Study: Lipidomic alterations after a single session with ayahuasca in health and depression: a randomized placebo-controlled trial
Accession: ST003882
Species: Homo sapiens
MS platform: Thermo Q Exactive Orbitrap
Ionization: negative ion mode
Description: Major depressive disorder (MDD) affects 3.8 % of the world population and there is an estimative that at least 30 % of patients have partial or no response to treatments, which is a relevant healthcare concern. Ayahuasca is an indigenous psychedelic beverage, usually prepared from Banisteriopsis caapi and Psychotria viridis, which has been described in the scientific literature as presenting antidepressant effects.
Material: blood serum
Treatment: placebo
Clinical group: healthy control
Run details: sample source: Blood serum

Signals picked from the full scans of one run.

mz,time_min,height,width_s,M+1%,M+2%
473.282,11.07,2.8e5,5,-,-
351.252,11.07,2.7e5,4,-,-
931.513,11.07,2.5e5,9,-,-
301.129,11.07,2.2e5,6,-,-
853.533,11.07,2.1e5,9,-,-
287.114,11.08,2.9e5,11,-,-
603.252,11.08,2.7e5,7,-,-
341.223,11.08,2.4e5,9,-,-
306.027,11.10,3.3e5,60,-,-
391.198,11.10,2.3e5,11,-,-
309.205,11.11,2.7e5,9,-,-
188.035,11.11,2.3e5,6,-,-
834.545,11.12,2.8e5,8,-,-
203.029,11.12,1.7e5,4,-,-
914.559,11.13,4.3e5,16,-,-
708.652,11.13,3.6e5,4,-,-
229.144,11.13,2.5e5,21,-,-
389.290,11.13,1.8e5,5,-,-
953.554,11.14,2.9e5,10,-,-
466.472,11.14,2.4e5,8,-,-
433.244,11.14,2.1e5,4,-,-
301.011,11.15,3.7e5,68,-,-
358.962,11.15,3.3e5,83,-,-
204.000,11.15,3.3e5,13,-,-
360.977,11.15,2.3e5,9,-,-
879.530,11.15,2.1e5,9,-,-
980.564,11.17,4.3e5,14,-,-
951.563,11.17,3.3e5,12,-,-
831.816,11.17,3.1e5,3,-,-
954.556,11.17,3.1e5,4,-,-
919.569,11.17,3.0e5,10,-,-
517.302,11.17,2.6e5,6,-,-
215.165,11.17,2.4e5,8,-,-
489.191,11.17,1.9e5,4,-,-
1003.553,11.18,4.9e5,16,77,-
877.531,11.18,3.8e5,9,-,-
309.174,11.18,2.8e5,4,-,-
937.595,11.19,4.6e5,11,-,-
702.597,11.19,3.3e5,18,-,-
417.249,11.19,2.9e5,7,-,-
457.245,11.19,2.5e5,8,-,-
1007.584,11.20,3.4e5,14,-,-
419.228,11.20,3.0e5,26,-,-
283.155,11.20,2.4e5,14,-,-
409.405,11.22,3.5e5,9,-,-
1003.607,11.22,2.7e5,8,95,-
199.045,11.23,4.7e5,72,-,-
859.567,11.23,4.3e5,16,-,-
925.577,11.23,3.4e5,16,94,-
365.137,11.24,2.8e5,4,-,-
1075.592,11.24,2.5e5,6,95,-
853.538,11.24,2.1e5,9,-,-
747.582,11.25,4.1e5,18,60,-
963.551,11.25,3.1e5,12,-,-
801.552,11.25,3.0e5,10,-,-
399.239,11.25,2.7e5,18,-,-
405.213,11.25,2.5e5,4,-,-
416.976,11.26,3.2e5,11,-,-
327.145,11.26,2.7e5,8,-,-
800.556,11.26,2.6e5,8,-,-
401.182,11.26,2.6e5,15,-,-
385.187,11.26,2.5e5,6,-,-
881.622,11.27,4.9e5,14,-,-
782.592,11.27,4.4e5,14,-,-
961.552,11.27,4.2e5,13,-,-
487.291,11.27,3.5e5,87,-,-
125.043,11.27,3.2e5,14,-,-
898.611,11.27,3.1e5,8,-,-
859.617,11.27,2.6e5,11,-,-
718.591,11.27,2.2e5,5,-,-
377.967,11.27,2.1e5,4,-,-
241.181,11.27,1.9e5,5,-,-
1007.632,11.29,2.1e5,6,-,-
133.992,11.29,2.0e5,5,-,-
806.618,11.30,4.9e5,18,-,-
447.271,11.30,3.8e5,53,-,-
257.052,11.30,2.8e5,4,-,-
187.134,11.30,2.4e5,8,-,-
461.276,11.30,2.4e5,23,-,-
369.128,11.30,2.3e5,6,-,-
229.181,11.30,2.0e5,5,-,-
871.592,11.31,4.0e5,12,60,76
101.061,11.31,3.2e5,10,-,-
125.097,11.31,2.7e5,16,-,-
799.553,11.32,4.7e5,21,-,-
849.632,11.32,3.9e5,19,-,-
962.554,11.32,3.9e5,16,-,-
406.289,11.32,3.0e5,6,-,-
448.997,11.32,2.5e5,12,-,-
383.280,11.32,2.5e5,8,-,-
748.529,11.33,4.6e5,17,-,-
479.483,11.33,4.4e5,21,-,-
141.011,11.33,3.9e5,75,-,-
931.606,11.33,2.7e5,8,-,-
281.174,11.33,2.4e5,11,-,-
619.299,11.33,2.2e5,9,-,-
1112.569,11.33,2.1e5,6,-,-
387.166,11.33,2.1e5,4,-,-
473.278,11.35,4.1e5,26,-,-
375.239,11.35,4.0e5,102,-,-
306.026,11.35,3.0e5,7,-,-
419.240,11.35,2.7e5,15,-,-
977.922,11.35,2.6e5,17,-,-
313.175,11.35,2.3e5,9,-,-
591.319,11.35,2.2e5,20,-,-
756.568,11.36,3.0e5,11,-,-
844.857,11.36,2.4e5,6,-,-
367.285,11.36,2.4e5,14,-,-
209.067,11.36,2.3e5,6,-,-
377.218,11.36,1.8e5,4,-,-
102.851,11.36,1.7e5,5,-,-
850.632,11.37,3.8e5,15,48,-
519.241,11.37,2.6e5,6,-,-
699.615,11.38,4.7e5,24,-,-
391.197,11.38,2.7e5,14,-,-
118.918,11.38,2.6e5,9,-,-
150.002,11.38,2.4e5,17,-,-
202.997,11.38,2.4e5,24,-,-
320.110,11.38,2.3e5,6,-,-
238.990,11.38,2.3e5,15,-,-
491.286,11.38,2.2e5,7,-,-
178.978,11.38,1.9e5,8,-,-
843.853,11.39,4.2e5,9,-,-
396.147,11.39,2.7e5,6,-,-
355.011,11.41,2.3e5,6,-,-
495.442,11.41,2.1e5,7,-,-
208.016,11.41,2.1e5,16,-,-
377.058,11.42,2.9e5,19,-,-
459.224,11.42,2.6e5,13,-,-
593.277,11.42,2.4e5,13,-,-
886.904,11.42,2.2e5,6,-,-
378.985,11.42,2.2e5,7,-,-
397.332,11.42,2.1e5,6,-,-
476.983,11.42,2.1e5,13,-,-
700.617,11.43,3.2e5,18,-,-
489.191,11.43,3.1e5,14,-,-
517.301,11.44,3.0e5,16,-,-
406.289,11.44,2.4e5,21,-,-
337.205,11.44,2.3e5,16,-,-
216.994,11.46,3.6e5,8,-,-
521.530,11.46,3.2e5,12,-,-
409.333,11.46,2.7e5,6,-,-
359.244,11.46,2.5e5,9,-,-
509.352,11.46,2.5e5,11,-,-
343.212,11.46,2.4e5,3,-,-
255.160,11.46,2.0e5,6,-,-
350.948,11.48,3.7e5,95,-,-
422.302,11.48,3.2e5,97,-,-
452.294,11.48,2.5e5,11,-,-
687.364,11.48,2.2e5,6,-,-
519.149,11.48,2.0e5,10,-,-
585.331,11.48,1.8e5,5,-,-
621.001,11.49,3.4e5,87,-,-
369.128,11.49,3.1e5,32,-,-
257.052,11.49,3.0e5,27,-,-
194.989,11.49,2.3e5,9,-,-
357.156,11.49,2.2e5,9,-,-
387.276,11.49,2.0e5,6,-,-
320.110,11.49,1.9e5,7,-,-
131.071,11.49,1.9e5,9,-,-
280.979,11.50,3.5e5,69,-,-
173.004,11.50,3.0e5,39,-,-
137.061,11.50,2.4e5,3,-,-
168.030,11.50,2.1e5,4,-,-
577.593,11.50,2.1e5,4,-,-
703.733,11.51,4.2e5,9,-,-
848.655,11.51,3.0e5,19,-,-
450.198,11.51,2.7e5,5,-,-
273.098,11.51,2.5e5,11,-,-
627.018,11.51,2.1e5,17,-,-
847.652,11.52,3.4e5,20,-,-
704.737,11.52,3.2e5,6,-,-
434.932,11.52,2.7e5,6,-,-
451.211,11.52,2.6e5,15,-,-
487.255,11.52,2.4e5,14,-,-
315.254,11.52,2.3e5,12,-,-
416.975,11.52,2.2e5,4,-,-
214.190,11.52,1.9e5,10,-,-
717.749,11.54,4.9e5,8,66,-
343.140,11.54,3.1e5,11,-,-
927.947,11.54,2.2e5,6,-,-
245.176,11.54,1.6e5,6,-,-
470.279,11.55,3.4e5,17,-,-
473.282,11.55,3.0e5,4,-,-
668.603,11.55,2.5e5,9,-,-
432.951,11.55,1.9e5,14,-,-
267.233,11.55,1.8e5,8,-,-
391.306,11.55,1.6e5,5,-,-
745.781,11.56,4.1e5,8,-,-
182.950,11.56,1.6e5,6,-,-
206.995,11.57,3.0e5,92,-,-
465.987,11.57,2.9e5,21,-,-
244.997,11.57,2.5e5,11,-,-
563.577,11.57,1.9e5,9,-,-
198.976,11.57,1.8e5,7,-,-
362.982,11.58,3.7e5,97,-,-
469.158,11.58,2.2e5,7,-,-
217.088,11.58,1.8e5,16,-,-
187.061,11.60,2.4e5,6,-,-
759.796,11.61,3.9e5,7,-,-
227.054,11.61,2.4e5,24,-,-
141.062,11.61,1.6e5,3,-,-
577.592,11.62,2.9e5,4,-,-
394.976,11.62,2.5e5,4,-,-
137.061,11.62,2.4e5,8,-,-
477.234,11.62,2.4e5,8,-,-
141.012,11.62,2.3e5,12,-,-
746.784,11.62,1.8e5,6,-,-
411.179,11.63,3.3e5,17,-,-
141.023,11.63,3.1e5,10,-,-
135.045,11.63,2.2e5,20,-,-
209.067,11.63,2.1e5,6,-,-
760.798,11.64,2.5e5,4,-,-
397.162,11.64,2.3e5,6,-,-
341.137,11.64,2.2e5,17,-,-
195.103,11.64,2.0e5,14,-,-
321.111,11.64,2.0e5,6,-,-
494.224,11.64,2.0e5,9,-,-
255.087,11.64,1.9e5,6,-,-
131.071,11.64,1.8e5,5,-,-
159.979,11.64,1.7e5,9,-,-
523.256,11.65,2.7e5,18,-,-
501.307,11.65,2.6e5,14,-,-
341.160,11.65,2.4e5,13,-,-
349.142,11.65,2.1e5,6,-,-
457.999,11.65,2.0e5,14,-,-
369.265,11.65,1.8e5,6,-,-
345.228,11.67,4.8e5,89,-,-
333.192,11.67,4.4e5,82,-,-
367.153,11.67,2.8e5,16,-,-
394.270,11.67,2.5e5,9,-,-
591.608,11.67,2.4e5,6,-,-
423.421,11.67,2.4e5,13,-,-
357.156,11.67,2.3e5,6,-,-
353.342,11.67,1.7e5,5,-,-
276.959,11.68,3.6e5,61,-,-
531.282,11.68,3.3e5,63,-,-
787.827,11.68,3.2e5,6,-,-
125.995,11.68,2.8e5,102,-,-
353.306,11.68,2.6e5,16,-,-
591.572,11.68,2.4e5,5,-,-
329.197,11.68,1.9e5,16,-,-
467.205,11.68,1.9e5,6,-,-
305.176,11.69,2.8e5,15,-,-
306.026,11.69,2.5e5,20,-,-
126.905,11.69,2.1e5,4,-,-
165.067,11.69,2.0e5,9,-,-
168.030,11.69,1.9e5,6,-,-
385.260,11.70,3.3e5,49,-,-
801.843,11.70,3.1e5,9,61,-
485.275,11.70,2.0e5,5,-,-
489.191,11.71,3.1e5,11,-,-
459.224,11.71,3.1e5,39,-,-
371.280,11.71,2.3e5,31,-,-
371.244,11.71,2.3e5,7,-,-
427.234,11.71,2.2e5,12,-,-
485.309,11.71,2.0e5,4,-,-
297.207,11.71,1.8e5,8,-,-
245.139,11.73,3.7e5,89,-,-
450.198,11.73,2.6e5,16,-,-
195.103,11.73,2.5e5,7,-,-
231.124,11.73,2.4e5,6,-,-
150.002,11.73,2.3e5,15,-,-
203.093,11.73,2.2e5,8,-,-
515.285,11.73,2.2e5,5,-,-
491.249,11.73,2.2e5,12,-,-
151.076,11.73,1.7e5,4,-,-
204.000,11.74,2.9e5,17,-,-
515.322,11.74,2.4e5,9,-,-
337.205,11.74,2.3e5,4,-,-
533.296,11.74,1.9e5,11,-,-
459.327,11.75,4.2e5,70,-,-
477.270,11.75,3.6e5,36,-,-
172.142,11.75,3.4e5,116,-,-
409.405,11.75,2.7e5,54,-,-
387.239,11.75,2.6e5,13,-,-
365.236,11.75,2.5e5,21,-,-
343.140,11.75,2.5e5,19,-,-
108.996,11.75,2.3e5,4,-,-
397.200,11.75,1.9e5,9,-,-
264.160,11.75,1.9e5,5,-,-
261.171,11.76,2.8e5,5,-,-
495.442,11.76,2.7e5,51,-,-
170.911,11.76,2.6e5,31,-,-
301.011,11.76,2.2e5,6,-,-
187.010,11.76,2.1e5,9,-,-
203.030,11.76,2.0e5,12,-,-
433.280,11.76,1.7e5,6,-,-
153.092,11.77,3.7e5,32,-,-
531.317,11.77,3.5e5,51,-,-
425.327,11.77,3.3e5,87,-,-
234.976,11.77,3.0e5,60,-,-
197.082,11.77,2.8e5,6,-,-
410.163,11.77,2.5e5,7,-,-
427.306,11.77,2.3e5,23,-,-
489.270,11.79,4.6e5,71,-,-
561.327,11.79,3.3e5,54,-,-
139.076,11.79,3.0e5,35,-,-
281.174,11.79,2.9e5,14,-,-
445.208,11.79,2.7e5,25,-,-
397.224,11.79,2.6e5,9,-,-
627.018,11.79,2.0e5,9,-,-
341.223,11.79,1.9e5,13,-,-
413.255,11.79,1.8e5,5,-,-
325.165,11.80,2.3e5,8,-,-
459.296,11.80,2.0e5,8,-,-
401.182,11.81,3.2e5,75,-,-
401.254,11.81,3.1e5,85,-,-
419.228,11.82,4.9e5,58,-,-
159.103,11.82,2.8e5,18,-,-
320.110,11.82,2.7e5,14,-,-
485.310,11.82,2.1e5,10,-,-
329.197,11.83,2.7e5,19,-,-
282.252,11.83,2.5e5,30,-,-
515.285,11.83,2.3e5,9,-,-
395.353,11.83,2.1e5,9,-,-
214.189,11.83,1.7e5,8,-,-
487.255,11.85,4.1e5,41,-,-
311.259,11.85,3.9e5,87,-,-
517.301,11.85,3.4e5,56,-,-
396.146,11.85,3.2e5,18,-,-
311.150,11.85,2.7e5,37,-,-
197.118,11.85,2.6e5,9,-,-
165.067,11.85,2.2e5,9,-,-
413.291,11.85,2.2e5,6,-,-
213.077,11.85,2.2e5,8,-,-
503.250,11.85,2.2e5,10,-,-
226.145,11.86,4.8e5,91,-,-
341.233,11.86,4.2e5,87,-,-
399.239,11.86,3.5e5,72,-,-
670.574,11.86,3.3e5,42,-,-
409.332,11.86,3.3e5,55,-,-
643.555,11.86,3.2e5,43,-,-
431.265,11.86,2.9e5,33,-,-
467.374,11.86,2.9e5,58,-,-
369.191,11.86,2.7e5,23,-,-
519.317,11.86,2.6e5,6,-,-
467.205,11.86,2.5e5,6,-,-
243.196,11.86,2.5e5,22,-,-
355.212,11.86,2.5e5,26,-,-
285.134,11.87,4.3e5,99,-,-
373.223,11.87,3.4e5,105,-,-
355.176,11.87,2.8e5,53,-,-
178.978,11.87,2.6e5,6,-,-
351.252,11.87,2.5e5,15,-,-
359.244,11.87,2.5e5,19,-,-
491.286,11.87,2.5e5,6,-,-
297.207,11.87,2.4e5,15,-,-
377.182,11.87,2.0e5,16,-,-
415.197,11.88,4.7e5,82,-,-
211.134,11.88,4.0e5,107,-,-
155.108,11.88,4.0e5,103,-,-
357.228,11.88,3.6e5,44,-,-
319.176,11.88,3.3e5,67,-,-
397.332,11.88,3.2e5,26,-,-
352.213,11.88,2.9e5,11,-,-
483.173,11.88,2.6e5,29,-,-
491.249,11.88,2.3e5,7,-,-
361.223,11.89,4.5e5,63,-,-
187.010,11.89,2.8e5,6,-,-
255.088,11.89,2.4e5,12,-,-
391.234,11.89,2.3e5,4,-,-
501.307,11.89,2.0e5,6,-,-
323.221,11.90,4.5e5,94,-,-
285.271,11.90,4.4e5,96,-,-
371.171,11.90,4.2e5,78,-,-
283.155,11.90,4.0e5,86,-,-
379.198,11.90,3.5e5,81,-,-
127.040,11.90,2.9e5,29,-,-
523.255,11.90,2.8e5,18,-,-
243.087,11.90,2.7e5,14,-,-
233.103,11.90,2.5e5,23,-,-
418.215,11.90,2.4e5,16,-,-
475.255,11.92,4.7e5,69,-,-
451.211,11.92,3.0e5,29,-,-
357.156,11.92,2.7e5,23,-,-
211.098,11.92,2.6e5,40,-,-
337.205,11.92,2.3e5,9,-,-
253.107,11.92,2.3e5,13,-,-
194.082,11.93,4.0e5,66,-,-
213.113,11.93,3.7e5,95,-,-
452.214,11.93,2.3e5,4,-,-
151.076,11.93,2.2e5,6,-,-
187.134,11.94,4.2e5,81,-,-
173.082,11.94,3.5e5,127,-,-
495.225,11.94,2.8e5,19,-,-
203.093,11.94,2.5e5,6,-,-
489.233,11.94,2.3e5,10,-,-
413.327,11.94,2.0e5,11,-,-
466.435,11.94,2.0e5,4,-,-
101.061,11.94,1.8e5,4,-,-
403.234,11.95,4.4e5,73,-,-
213.015,11.95,4.0e5,76,-,-
383.280,11.95,3.7e5,76,-,-
423.421,11.95,3.1e5,25,-,-
267.124,11.95,3.0e5,68,-,-
369.168,11.95,2.7e5,6,-,-
517.265,11.95,2.6e5,10,-,-
247.119,11.95,2.3e5,4,-,-
464.016,11.95,2.2e5,4,-,-
